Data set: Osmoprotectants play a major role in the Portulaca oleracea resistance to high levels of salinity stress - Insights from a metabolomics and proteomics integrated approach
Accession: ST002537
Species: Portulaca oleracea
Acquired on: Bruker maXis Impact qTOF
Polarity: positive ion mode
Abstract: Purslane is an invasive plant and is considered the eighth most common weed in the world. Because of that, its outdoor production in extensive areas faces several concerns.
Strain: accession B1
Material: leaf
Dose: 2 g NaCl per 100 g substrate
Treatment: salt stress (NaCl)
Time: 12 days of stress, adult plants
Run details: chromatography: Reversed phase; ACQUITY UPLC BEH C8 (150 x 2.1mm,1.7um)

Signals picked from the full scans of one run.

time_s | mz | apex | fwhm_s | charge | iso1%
56 | 561.172 | 1.5e3 | 3 | - | -
56 | 485.200 | 1.2e3 | 4 | - | -
56 | 746.323 | 9.3e2 | 4 | - | -
56 | 579.209 | 9.1e2 | 3 | - | -
56 | 1003.816 | 8.4e2 | 4 | - | -
56 | 349.086 | 8.3e2 | 2 | - | -
57 | 341.064 | 2.0e3 | 5 | - | -
57 | 706.364 | 2.0e3 | 5 | 1 | 57
57 | 487.215 | 1.8e3 | 2 | - | -
57 | 519.184 | 1.6e3 | 2 | - | -
57 | 594.253 | 1.5e3 | 3 | 1 | 51
57 | 386.159 | 1.4e3 | 3 | - | -
57 | 377.060 | 1.4e3 | 2 | - | -
57 | 445.146 | 1.4e3 | 3 | - | -
57 | 564.165 | 1.3e3 | 2 | - | -
57 | 361.086 | 1.3e3 | 3 | - | -
57 | 731.322 | 1.3e3 | 3 | - | -
57 | 545.197 | 1.2e3 | 4 | - | -
57 | 515.151 | 1.2e3 | 4 | - | -
57 | 531.126 | 1.1e3 | 3 | - | -
57 | 647.232 | 1.1e3 | 2 | - | -
57 | 376.209 | 1.1e3 | 4 | - | -
57 | 859.387 | 1.1e3 | 5 | - | -
57 | 736.371 | 1.1e3 | 3 | - | -
57 | 285.169 | 9.1e2 | 4 | - | -
57 | 287.109 | 2.0e3 | 4 | - | -
57 | 533.196 | 2.0e3 | 3 | - | -
57 | 311.110 | 2.0e3 | 3 | - | -
57 | 501.172 | 2.0e3 | 2 | - | -
57 | 374.148 | 1.8e3 | 4 | - | -
57 | 775.347 | 1.8e3 | 3 | - | -
57 | 504.191 | 1.5e3 | 3 | - | -
57 | 447.161 | 1.3e3 | 7 | - | -
57 | 448.218 | 1.3e3 | 4 | - | -
57 | 514.147 | 1.2e3 | 3 | - | -
57 | 524.202 | 1.1e3 | 5 | - | -
57 | 388.160 | 1.1e3 | 5 | - | -
57 | 556.192 | 1.1e3 | 3 | - | -
57 | 315.152 | 1.0e3 | 3 | - | -
57 | 637.312 | 9.1e2 | 7 | - | -
57 | 418.206 | 8.9e2 | 2 | - | -
57 | 841.376 | 8.6e2 | 3 | - | -
58 | 858.744 | 2.3e3 | 4 | - | -
58 | 443.168 | 2.1e3 | 3 | - | -
58 | 692.384 | 2.0e3 | 5 | - | -
58 | 369.095 | 1.8e3 | 3 | - | -
58 | 690.371 | 1.7e3 | 5 | 1 | 56
58 | 827.386 | 1.6e3 | 3 | - | -
58 | 434.201 | 1.3e3 | 2 | - | -
58 | 423.164 | 1.3e3 | 4 | - | -
58 | 667.328 | 1.2e3 | 3 | 1 | 58
58 | 509.849 | 1.1e3 | 23 | - | -
58 | 377.130 | 9.6e2 | 4 | - | -
58 | 864.490 | 9.0e2 | 3 | 2 | 88
58 | 561.305 | 8.9e2 | 2 | - | -
58 | 1151.986 | 8.7e2 | 4 | 3 | 191
58 | 577.226 | 8.5e2 | 2 | - | -
58 | 453.173 | 2.2e3 | 5 | - | -
58 | 326.160 | 1.9e3 | 4 | - | -
58 | 401.179 | 1.9e3 | 4 | - | -
58 | 385.131 | 1.9e3 | 4 | - | -
58 | 457.267 | 1.6e3 | 5 | - | -
58 | 423.110 | 1.5e3 | 3 | - | -
58 | 335.122 | 1.4e3 | 4 | - | -
58 | 1158.313 | 1.2e3 | 3 | - | -
58 | 1157.641 | 1.1e3 | 3 | - | -
58 | 1157.974 | 1.1e3 | 3 | - | -
58 | 545.328 | 1.1e3 | 2 | - | -
58 | 698.339 | 1.0e3 | 6 | - | -
58 | 430.170 | 1.0e3 | 2 | - | -
58 | 319.079 | 1.0e3 | 3 | - | -
58 | 405.114 | 1.0e3 | 2 | - | -
58 | 439.136 | 9.5e2 | 4 | - | -
58 | 715.330 | 9.4e2 | 3 | - | -
58 | 436.218 | 8.9e2 | 3 | - | -
59 | 683.304 | 2.3e3 | 2 | 1 | 45
59 | 457.145 | 2.1e3 | 3 | - | -
59 | 859.747 | 2.0e3 | 5 | - | -
59 | 363.105 | 2.0e3 | 3 | - | -
59 | 347.133 | 1.7e3 | 2 | - | -
59 | 1146.661 | 1.6e3 | 4 | - | -
59 | 361.140 | 1.6e3 | 6 | - | -
59 | 362.100 | 1.6e3 | 4 | - | -
59 | 806.450 | 1.4e3 | 4 | - | -
59 | 471.163 | 1.2e3 | 3 | - | -
59 | 681.286 | 1.2e3 | 2 | - | -
59 | 429.105 | 1.1e3 | 4 | - | -
59 | 841.397 | 1.1e3 | 2 | - | -
59 | 455.132 | 1.0e3 | 4 | - | -
59 | 369.189 | 9.2e2 | 3 | - | -
59 | 473.179 | 8.7e2 | 2 | - | -
59 | 338.196 | 2.2e3 | 4 | 1 | 36
59 | 457.217 | 2.1e3 | 4 | - | -
59 | 363.154 | 1.7e3 | 5 | - | -
59 | 308.221 | 1.5e3 | 3 | - | -
59 | 359.169 | 1.5e3 | 4 | - | -
59 | 365.157 | 1.4e3 | 2 | - | -
59 | 439.230 | 1.4e3 | 5 | - | -
59 | 381.131 | 1.4e3 | 2 | - | -
59 | 538.216 | 1.4e3 | 3 | - | -
